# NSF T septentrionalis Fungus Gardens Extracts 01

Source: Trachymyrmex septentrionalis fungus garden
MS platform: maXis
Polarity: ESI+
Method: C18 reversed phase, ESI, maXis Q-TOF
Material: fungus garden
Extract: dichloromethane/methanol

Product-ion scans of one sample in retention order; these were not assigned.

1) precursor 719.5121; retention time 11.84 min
453.2143	272
579.3641	999
580.3605	179
593.3712	846
594.3735	407
705.5000	559
716.6292	189
716.7036	206
717.5190	265
719.5196	743

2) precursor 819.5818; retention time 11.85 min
245.2268	375
462.9808	355
586.5258	310
605.5414	351
629.4738	355
662.5262	317
663.5219	528
707.5362	351
817.6328	999
817.7216	532

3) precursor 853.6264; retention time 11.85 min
203.1077	122
205.0828	150
206.0880	238
500.3763	124
718.5819	123
720.5280	318
807.9966	454
851.5289	176
851.6689	222
853.6271	999

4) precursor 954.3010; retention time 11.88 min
223.0597	60
237.0789	999
238.0793	243
239.0746	117
311.0930	104
313.1148	45
608.4188	55
742.5088	46
950.7212	55
951.7308	213

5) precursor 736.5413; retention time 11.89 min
453.2161	159
579.3476	107
580.3574	85
593.3757	542
594.3736	183
719.5154	999
720.5217	375
721.5232	97
733.5677	78
734.6156	157

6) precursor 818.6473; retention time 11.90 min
372.2524	26
418.2555	27
594.4005	29
660.5072	31
662.5322	52
706.5277	262
707.5322	149
748.6374	26
815.6064	25
818.6484	999

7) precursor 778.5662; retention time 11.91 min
184.0710	254
359.0257	174
579.3528	298
594.3647	237
719.5168	699
720.5175	310
720.6125	999
721.6100	412
722.6134	328
775.5574	287

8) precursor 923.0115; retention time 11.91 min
360.1499	196
362.1587	999
363.1647	437
380.1725	704
503.2438	300
504.2468	156
919.5438	391
920.5685	351
920.6566	200
923.0114	976

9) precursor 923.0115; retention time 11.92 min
362.1575	596
380.1675	334
381.1713	161
503.2448	221
504.2478	123
683.3029	118
864.6152	109
919.5512	213
920.5628	297
923.0109	999

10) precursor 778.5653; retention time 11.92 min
593.3713	87
693.9939	165
719.5120	173
720.5204	194
720.6088	999
721.6129	217
741.5103	88
775.4650	84
775.6169	97
776.4808	97

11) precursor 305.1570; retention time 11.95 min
216.1194	77
217.8887	95
247.9430	47
259.8904	118
261.2037	75
278.9742	48
283.1348	71
287.1315	116
303.1794	78
305.1543	999

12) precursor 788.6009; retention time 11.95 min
193.0546	185
615.4854	138
660.5764	190
714.4982	138
720.6043	999
721.6119	838
722.6063	180
727.6915	164
744.5359	148
788.6094	190

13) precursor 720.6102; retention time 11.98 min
228.0244	34
327.0741	82
467.2308	45
579.3528	58
593.3702	114
594.3817	58
706.5060	55
717.5682	56
718.5993	115
720.6071	999

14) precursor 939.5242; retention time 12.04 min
217.1041	462
529.2169	261
535.2365	777
813.5290	999
814.5382	707
815.5227	299
835.5319	251
836.5138	239
935.7386	240
939.5153	425

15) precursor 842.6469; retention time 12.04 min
247.1551	59
336.1460	40
720.5112	57
721.6149	41
728.5082	57
730.5259	66
839.6048	93
839.8190	42
840.6323	436
842.6479	999

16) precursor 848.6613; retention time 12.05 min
293.2297	72
775.4402	64
807.9865	169
808.0358	185
808.9975	141
844.6672	68
845.6093	144
846.5865	100
846.6311	210
848.6594	999

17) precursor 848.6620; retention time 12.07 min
184.0664	98
201.1626	101
230.2026	103
471.3827	110
593.4565	90
689.5327	101
705.5137	150
808.0014	999
808.9966	254
846.6328	392

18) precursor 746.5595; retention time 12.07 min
195.0044	302
573.4810	372
633.4353	491
634.4279	158
634.4590	129
742.4999	281
743.4984	411
744.5193	195
744.5725	115
746.5615	999

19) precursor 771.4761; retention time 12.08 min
184.0702	270
195.0041	572
573.4848	881
574.4925	448
575.4923	242
595.4672	999
596.4760	515
611.4595	347
613.4814	400
751.4492	183

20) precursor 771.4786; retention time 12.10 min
184.0710	230
195.0012	231
573.4844	629
574.4852	176
575.5137	176
595.4677	999
611.4565	286
613.4801	562
614.4858	198
768.4818	178

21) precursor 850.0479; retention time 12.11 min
587.5016	387
588.5017	275
589.4877	211
591.5086	245
775.4510	243
807.9973	999
809.0049	215
846.6348	247
847.6453	481
848.5439	154

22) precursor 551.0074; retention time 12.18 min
253.0030	548
371.9689	517
376.0003	776
385.4614	999
423.9539	421
424.4532	639
442.0165	500
488.9808	565
536.9989	412
546.9606	539

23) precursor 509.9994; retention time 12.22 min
302.9917	440
319.8286	486
335.0100	631
354.8006	522
395.4817	999
400.7615	463
423.4733	640
424.4732	513
431.8977	440
480.4823	427

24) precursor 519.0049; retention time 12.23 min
276.9648	198
292.0234	200
335.0083	258
338.7527	246
373.2218	211
395.4841	999
424.4823	423
433.4746	245
442.4832	334
460.5193	306

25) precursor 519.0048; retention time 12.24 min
346.0023	269
377.9663	247
395.4857	999
398.3439	263
424.4657	253
433.4702	323
433.5014	303
451.4300	233
451.4916	391
460.5049	267

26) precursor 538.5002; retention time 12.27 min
360.2607	755
361.7570	701
385.7472	679
413.8073	701
435.1987	755
442.4685	877
451.4992	930
472.5771	991
510.5099	999
521.9550	862

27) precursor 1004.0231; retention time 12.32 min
230.8813	96
250.9338	94
284.9117	93
410.1726	115
520.7565	111
711.1237	118
922.0023	202
943.9893	999
945.0001	217
985.9075	101

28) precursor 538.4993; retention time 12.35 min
321.9324	826
367.9467	799
388.8272	913
424.4749	779
433.9420	759
451.4877	999
453.9466	813
456.7046	846
459.2671	746
460.4864	813

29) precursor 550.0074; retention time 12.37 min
367.4528	365
386.4663	457
395.4880	620
421.4873	399
431.4994	662
441.5024	387
453.9539	716
454.9370	384
508.9915	384
545.9555	999

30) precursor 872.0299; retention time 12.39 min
381.9180	236
385.9500	176
521.6934	174
563.6517	236
584.0367	255
620.6662	207
625.3206	191
701.3154	246
825.4285	187
829.9791	999

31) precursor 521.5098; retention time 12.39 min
368.9751	145
369.2385	142
387.4563	129
395.4816	999
404.4815	146
424.4734	364
433.4755	157
480.4807	140
480.9918	213
489.4783	154

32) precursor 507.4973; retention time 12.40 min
252.8338	658
339.9441	742
339.9822	676
377.9785	825
386.9799	562
424.4663	999
433.4813	939
442.9887	640
467.1797	586
505.9681	784

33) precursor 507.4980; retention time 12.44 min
194.9732	483
250.9434	591
323.9491	537
348.9465	559
395.4808	999
395.9891	585
424.4760	532
433.9602	682
434.7971	483
507.4996	843

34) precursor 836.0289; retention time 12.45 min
239.0913	269
369.9762	133
429.4141	129
600.7463	124
643.2050	138
653.2635	166
739.6520	183
807.9975	697
809.0012	195
836.0274	999

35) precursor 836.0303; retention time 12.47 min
432.0963	117
456.8956	169
498.8109	135
536.8384	207
565.5524	117
669.8764	137
808.0056	999
808.1187	119
809.0101	166
836.0377	731

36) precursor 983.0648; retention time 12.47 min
613.0579	180
623.7786	111
726.5305	109
739.2147	137
768.9061	147
784.5092	134
830.0320	117
922.0035	999
923.0424	297
924.0191	174

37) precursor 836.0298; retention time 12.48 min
310.9040	166
344.8212	178
359.0243	157
513.7262	144
583.8068	138
644.3167	142
699.6888	147
735.9122	157
807.9979	987
836.0237	999

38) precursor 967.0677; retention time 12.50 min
395.4807	105
428.9263	98
431.3099	89
490.3774	99
541.0633	102
631.9097	91
664.2844	95
801.5364	109
922.0164	999
923.0129	111

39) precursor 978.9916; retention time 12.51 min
461.3534	180
463.3993	156
617.8483	142
685.0632	150
794.1602	142
887.8418	148
922.0086	999
949.8785	146
949.9428	290
952.0157	176

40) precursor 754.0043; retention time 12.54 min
391.7526	177
489.8385	159
525.4707	189
549.1434	182
562.8063	191
568.7387	150
693.9120	150
711.9559	999
712.9589	276
713.9578	247

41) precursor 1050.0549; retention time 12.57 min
337.1922	205
412.9181	215
487.8931	207
596.5134	197
922.0214	999
923.0178	233
1011.8976	381
1013.9003	340
1029.9480	509
1047.9077	233

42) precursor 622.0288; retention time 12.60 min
312.9421	124
373.8664	109
410.9878	153
427.8205	110
455.9792	86
479.0011	109
540.0040	211
540.3272	119
558.0175	99
622.0289	999

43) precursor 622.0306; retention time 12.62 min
270.9166	161
346.9862	117
398.8737	122
398.9153	130
455.0813	170
459.8728	170
475.1592	109
477.9920	212
530.9061	106
622.0294	999

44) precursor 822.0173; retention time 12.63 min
390.8237	112
405.0109	105
450.8759	84
479.0505	192
534.3528	200
693.9394	103
696.7967	99
777.3452	103
817.4037	97
822.0151	999

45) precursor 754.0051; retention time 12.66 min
468.8260	133
507.8287	142
517.8461	135
534.8298	146
543.2789	218
625.7168	144
651.8181	144
711.9606	999
713.9626	291
715.9628	182

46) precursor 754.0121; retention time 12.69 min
408.0412	91
458.8348	73
483.0631	115
500.7288	74
538.8597	86
598.4959	105
599.7876	74
660.1125	73
711.9576	999
713.9739	164

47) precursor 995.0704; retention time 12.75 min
392.8460	150
452.9940	154
585.8076	164
717.9662	123
782.7704	152
797.8131	113
907.9155	118
917.8497	130
922.0193	999
923.0111	260

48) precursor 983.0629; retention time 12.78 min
251.1767	164
258.9406	151
420.8904	142
444.0019	151
629.7675	147
822.6750	138
922.0086	999
923.0190	325
943.9898	242
958.5541	187

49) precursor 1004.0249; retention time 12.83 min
541.5150	78
600.9879	82
637.7535	86
674.7252	64
674.7977	82
725.2010	77
803.8398	68
922.0066	69
943.9954	999
944.9930	407

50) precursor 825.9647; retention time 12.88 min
453.8491	49
466.8698	42
541.9289	37
576.6491	53
582.0907	51
582.8134	49
619.8998	47
694.0005	56
822.0263	95
825.9701	999

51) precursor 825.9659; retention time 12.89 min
290.9024	37
344.8978	52
581.9333	29
640.8145	30
641.7993	44
733.6594	40
822.0182	87
823.0123	60
823.0999	30
825.9641	999

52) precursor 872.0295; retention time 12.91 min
276.8653	198
561.9007	143
632.6668	122
641.7585	152
666.7270	121
716.4339	159
764.5800	143
829.9985	999
830.9648	229
831.0097	149

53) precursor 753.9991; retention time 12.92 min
329.9689	122
382.9601	95
405.0619	96
426.9929	121
574.8254	103
578.6121	112
708.0259	100
711.9603	999
712.9655	317
713.9521	561

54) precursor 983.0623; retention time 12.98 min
433.5246	91
506.4164	104
721.8661	86
789.9882	85
792.3807	88
899.8749	105
922.0135	999
922.2425	102
923.0082	239
943.9932	224

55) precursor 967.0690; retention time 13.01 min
395.8376	99
397.8790	125
403.3628	112
493.9361	112
521.7107	101
712.9813	115
720.9827	110
922.0063	999
923.0229	254
924.0049	164

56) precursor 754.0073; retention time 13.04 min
299.0658	152
305.9886	143
333.2261	207
333.9113	140
400.9992	123
485.1265	117
536.7318	127
711.9538	999
712.2921	133
713.9655	167

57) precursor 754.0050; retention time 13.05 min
197.0388	114
359.0336	117
420.9898	109
579.9423	216
580.8903	107
605.2836	114
608.0259	112
711.9578	999
712.9495	124
713.9498	457

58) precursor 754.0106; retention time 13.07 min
281.0514	135
474.7186	145
487.9206	178
566.7685	145
599.9587	137
664.2419	165
708.7103	159
711.9636	999
713.9503	200
714.9484	186

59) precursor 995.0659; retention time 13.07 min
690.7574	126
706.7992	100
759.6516	83
774.8021	82
789.9701	120
806.1503	86
813.8445	108
922.0057	999
922.0876	216
923.0401	148

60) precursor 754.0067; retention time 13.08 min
400.8180	161
468.9191	136
487.9233	136
499.2226	140
506.8752	145
597.9639	140
607.6727	153
708.0037	127
711.9547	999
713.9597	250

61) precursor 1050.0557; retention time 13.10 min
547.5226	135
764.6740	170
780.7779	162
922.0217	999
942.7468	162
1005.9570	381
1007.2514	138
1008.9538	131
1011.9005	535
1029.9210	214

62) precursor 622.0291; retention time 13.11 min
274.9295	63
374.9281	66
375.8252	75
393.9695	69
433.4789	72
438.9516	63
540.0148	58
541.0031	100
558.0177	163
622.0286	999

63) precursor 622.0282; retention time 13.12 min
324.9391	116
331.2071	109
359.9251	134
406.8521	129
416.9611	126
455.9864	131
477.9814	148
523.2068	129
539.9916	195
622.0289	999

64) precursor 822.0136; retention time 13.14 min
442.9064	150
467.8973	159
492.9268	181
557.8370	137
563.7289	124
596.0709	175
637.9145	113
728.8805	108
743.1827	115
822.0084	999

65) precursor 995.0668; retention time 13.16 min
338.0057	104
347.9158	96
479.1073	74
632.8963	97
724.1613	82
769.6561	77
784.6631	71
922.0062	999
923.0167	210
950.4432	121

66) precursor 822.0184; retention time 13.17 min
256.0925	765
361.1638	750
465.0546	640
492.1624	437
524.8409	500
595.7883	562
614.8878	562
664.9540	999
709.9043	453
723.9076	492

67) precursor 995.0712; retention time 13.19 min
434.9760	138
457.8452	134
494.6737	111
534.0133	102
583.8315	138
596.8564	127
818.6824	135
922.0099	999
923.0146	251
924.7764	109

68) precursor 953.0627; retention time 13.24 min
252.1879	169
442.4897	128
474.0072	169
480.4730	117
537.6791	140
700.7968	114
789.9977	135
922.0093	999
923.0372	205
941.4662	143

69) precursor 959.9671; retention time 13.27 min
400.9209	258
447.8253	161
552.5972	192
660.1075	160
768.8411	136
769.1276	132
826.0074	137
846.9554	170
921.9978	251
957.9910	999

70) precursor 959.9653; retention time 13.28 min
296.9867	93
416.8484	93
480.4867	118
544.9410	85
728.0209	85
865.9784	87
916.9122	89
922.0357	99
949.9542	96
957.9998	999

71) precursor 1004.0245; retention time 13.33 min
339.4031	95
443.9065	97
626.7046	94
657.9465	95
686.0388	103
766.9384	102
872.0136	94
943.9923	999
944.1330	93
944.9908	333

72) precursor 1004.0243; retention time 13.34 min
204.0600	67
339.1813	85
375.4276	63
450.3982	64
543.5045	90
655.7112	62
824.0914	62
922.0101	99
943.9948	999
944.9990	250

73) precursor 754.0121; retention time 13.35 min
227.9296	183
348.0482	137
363.7931	158
478.9039	154
480.8083	152
540.9957	133
711.9590	999
712.9749	169
713.0502	148
713.9459	512

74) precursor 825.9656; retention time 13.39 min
329.9512	50
372.0632	55
499.7986	56
520.4185	48
605.9548	49
637.6869	58
641.9338	53
731.8552	59
824.0059	68
825.9690	999

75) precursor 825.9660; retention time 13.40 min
344.8750	61
468.0892	59
598.7999	43
599.8753	61
619.7996	63
693.9413	49
822.0202	102
823.0147	61
823.0555	50
825.9655	999

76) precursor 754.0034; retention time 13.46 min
341.0223	105
422.0370	102
459.0601	104
496.9261	131
569.3552	137
663.2294	90
711.9542	999
712.9519	254
713.9624	327
714.9573	290

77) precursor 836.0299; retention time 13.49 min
518.0953	181
599.7549	131
604.8361	185
609.0181	121
653.0690	149
726.2101	142
807.9945	999
809.0091	369
809.9977	149
836.0347	898

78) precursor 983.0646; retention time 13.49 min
465.8345	180
480.9886	201
686.6591	178
777.5981	155
815.9904	178
908.6190	155
922.0102	999
922.9958	187
923.0325	283
943.9893	302

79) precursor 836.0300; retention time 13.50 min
306.7776	164
325.0985	152
567.7053	127
568.7330	143
584.3008	141
675.9696	167
695.4406	139
808.0118	999
809.0090	377
836.0343	756

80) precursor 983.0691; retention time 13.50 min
674.7341	77
714.7535	74
751.8170	57
801.2686	89
808.0054	85
875.0083	67
922.0120	999
923.0154	159
944.0135	261
981.0219	68

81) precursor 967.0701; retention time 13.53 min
337.1009	113
370.9612	181
372.9919	119
391.4258	142
499.8219	132
501.4997	191
729.8282	117
765.5148	147
922.0128	999
923.0310	257

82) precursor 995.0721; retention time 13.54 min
676.2751	107
748.7867	86
811.8566	75
811.9631	79
922.0156	999
922.0779	103
923.0148	274
925.0680	90
927.2775	76
958.2821	76

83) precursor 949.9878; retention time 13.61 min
584.8597	170
697.3015	207
826.5908	175
829.0244	181
903.0272	153
922.0053	999
941.9946	187
945.9896	409
946.9841	211
949.9894	134

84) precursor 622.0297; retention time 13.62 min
324.0305	60
364.2011	122
407.9091	72
451.9754	127
475.9976	86
540.0120	109
541.0207	57
549.3540	70
593.2420	73
622.0348	999

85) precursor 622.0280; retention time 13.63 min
263.0920	99
326.1454	104
336.0018	85
455.9695	105
475.9875	149
478.9944	85
513.1960	127
540.0026	116
540.0327	79
622.0259	999

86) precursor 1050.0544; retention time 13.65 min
263.0112	137
430.0056	181
471.8709	148
479.8913	141
922.0097	999
923.0292	177
944.0068	123
1005.9640	212
1011.9125	312
1013.9395	163

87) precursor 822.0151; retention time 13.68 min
318.8965	221
434.9548	152
555.0829	229
585.5046	325
625.6787	265
630.6010	341
652.7890	221
720.9572	213
812.6319	325
822.0076	999

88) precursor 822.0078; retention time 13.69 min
195.1034	220
385.0331	121
541.9146	118
552.4130	96
599.7657	105
621.0924	121
693.9421	99
744.8300	91
805.6781	125
822.0163	999

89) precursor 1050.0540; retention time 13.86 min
611.7683	136
821.9055	136
922.0071	999
923.0146	128
951.1674	160
961.9967	106
1005.9693	503
1029.9374	320
1034.9304	131
1047.9417	283

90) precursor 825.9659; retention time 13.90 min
288.9462	47
352.9686	59
430.7916	66
502.9157	51
592.7741	49
681.9434	55
694.1425	58
714.7301	60
822.0140	81
825.9636	999

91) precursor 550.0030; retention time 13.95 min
255.0612	912
309.2020	795
325.0189	873
350.8664	669
356.8019	766
356.9918	621
368.9670	999
379.4656	931
421.9999	621
529.2097	689

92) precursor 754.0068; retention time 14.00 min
300.0429	94
380.8418	91
524.8898	126
572.4121	131
579.9597	121
666.8946	118
697.7967	83
711.9536	999
713.9591	275
714.9484	171
